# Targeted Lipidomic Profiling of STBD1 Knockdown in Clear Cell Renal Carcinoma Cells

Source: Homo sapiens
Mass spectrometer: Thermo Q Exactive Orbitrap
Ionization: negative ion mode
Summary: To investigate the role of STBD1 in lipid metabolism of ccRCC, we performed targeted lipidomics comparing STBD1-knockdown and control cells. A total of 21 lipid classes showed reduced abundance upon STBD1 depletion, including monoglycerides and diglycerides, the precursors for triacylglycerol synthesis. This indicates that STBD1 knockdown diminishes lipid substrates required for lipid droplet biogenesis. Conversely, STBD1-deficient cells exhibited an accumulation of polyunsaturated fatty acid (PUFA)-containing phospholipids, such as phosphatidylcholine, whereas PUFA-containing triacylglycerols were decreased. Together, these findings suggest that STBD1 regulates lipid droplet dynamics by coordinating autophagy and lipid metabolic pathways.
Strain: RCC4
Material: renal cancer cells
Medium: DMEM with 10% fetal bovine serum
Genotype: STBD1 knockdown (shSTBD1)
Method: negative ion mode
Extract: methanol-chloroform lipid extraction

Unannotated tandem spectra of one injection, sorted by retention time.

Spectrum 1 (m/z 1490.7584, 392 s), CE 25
290.0881:100 87.0066:46 808.6829:41 974.7943:40 374.2882:40 733.9349:40 1137.3573:40 218.7547:36 191.1783:34 460.0107:33

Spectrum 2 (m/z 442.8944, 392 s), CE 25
102.9551:100 238.9319:42 124.2160:27 82.4685:26 86.2359:24 108.4769:24 110.2117:24 90.5063:22

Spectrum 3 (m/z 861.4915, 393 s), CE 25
255.2330:100 793.5098:36 327.2315:35 844.7210:25 141.0859:25 737.4131:24 140.1079:21

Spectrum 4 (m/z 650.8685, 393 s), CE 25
580.2029:100 174.9551:75 242.9431:69 580.1213:31

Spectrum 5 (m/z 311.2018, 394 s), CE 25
174.9552:100 311.1987:88 149.0962:17 94.9897:7 146.9603:6

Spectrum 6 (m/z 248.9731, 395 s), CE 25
248.9733:100 112.9844:2

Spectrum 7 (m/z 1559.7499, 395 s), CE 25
97.4787:100 722.7275:81 382.2906:78 687.3704:76 213.4515:73 404.4801:73 237.4225:72 114.9770:70 159.8792:67 79.2912:66 101.2993:65 129.4344:65

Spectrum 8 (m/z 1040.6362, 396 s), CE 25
994.6238:100 364.2347:62 529.5427:61 206.2022:53 230.8756:53 80.0341:53 99.1051:52

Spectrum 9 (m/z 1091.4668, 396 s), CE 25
580.2049:100 819.5146:95 281.2487:92 783.4862:36 327.2320:35 321.3814:33 277.3275:32 345.3974:30

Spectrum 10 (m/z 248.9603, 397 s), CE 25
112.9843:100

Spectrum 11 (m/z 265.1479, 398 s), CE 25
265.1479:100 97.4771:14 96.9587:11 216.7809:9 120.8033:9 124.3812:9

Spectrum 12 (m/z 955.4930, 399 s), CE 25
281.2481:100 819.5126:78 327.2326:57 283.2431:18 210.9108:12 457.9496:12 342.2649:12 122.9384:11 277.0601:11 329.3307:11 102.9554:10

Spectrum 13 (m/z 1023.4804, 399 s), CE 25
281.2479:100 819.5193:77 327.2312:30 283.2437:30 161.8910:27 612.2745:26 799.7111:23 753.3542:22 158.8048:21

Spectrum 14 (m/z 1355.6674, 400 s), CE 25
290.0891:100 312.0707:53 1254.4591:27 464.3095:26 1345.8521:26 299.8687:23 393.8090:22 834.5018:22 87.9432:20

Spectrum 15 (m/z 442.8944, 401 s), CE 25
102.9551:100 107.0598:32 140.0217:31 112.9842:30

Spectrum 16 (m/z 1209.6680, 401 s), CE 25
290.0883:100 1151.6981:50 674.1003:28 87.0071:26 599.9504:25 273.2556:24

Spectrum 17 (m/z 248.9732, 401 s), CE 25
248.9731:100 112.9843:2

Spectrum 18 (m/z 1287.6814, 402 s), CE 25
290.0887:100 1151.6993:40 312.0705:32 87.0066:26 1173.6741:12 1003.2292:9 292.6988:9 168.9268:9

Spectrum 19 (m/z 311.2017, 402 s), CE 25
174.9554:100 311.1985:89 146.9603:16 149.0964:14 77.0683:6 254.9440:6

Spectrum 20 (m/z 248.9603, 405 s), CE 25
112.9844:100

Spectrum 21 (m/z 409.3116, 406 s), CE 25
409.3119:100 139.1660:17 200.9199:15 327.3282:14 147.8519:14

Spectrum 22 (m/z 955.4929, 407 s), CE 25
819.5164:100 281.2490:71 327.2336:48 710.2991:20 174.8271:18 634.1731:18 112.0298:18 144.9763:16 110.9540:15

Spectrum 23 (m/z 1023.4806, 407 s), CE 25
819.5123:100 281.2479:84 327.2338:75 971.0269:57 409.0517:53 472.8711:49 444.7128:47 137.1542:46

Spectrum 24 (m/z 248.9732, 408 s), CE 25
248.9731:100 112.9844:1

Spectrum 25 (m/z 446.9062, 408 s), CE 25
174.9550:100 242.9428:55

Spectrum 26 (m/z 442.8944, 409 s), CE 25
102.9550:100 97.4761:90 238.9311:35 308.7918:32 351.4760:30 130.3640:28 85.4071:27 112.7047:26 86.8520:24 89.6461:24

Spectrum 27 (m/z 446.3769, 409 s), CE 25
446.3763:100 174.9553:38 242.9422:16 314.0125:9 94.0771:9 130.8747:8 92.9024:8 312.2973:8

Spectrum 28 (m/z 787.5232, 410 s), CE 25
112.9844:100 659.5152:7 719.4636:5 596.4409:4 156.1887:4 342.8313:4

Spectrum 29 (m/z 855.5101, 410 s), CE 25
112.9845:100 659.5082:9 180.9724:8 554.4806:8 755.2817:7 611.8884:7 208.7932:6 263.9886:6

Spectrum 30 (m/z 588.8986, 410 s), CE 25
112.9841:100 248.9608:47 79.0274:36 504.5728:34 170.0517:33 258.2932:32 102.9425:32 327.0580:31 124.0881:31
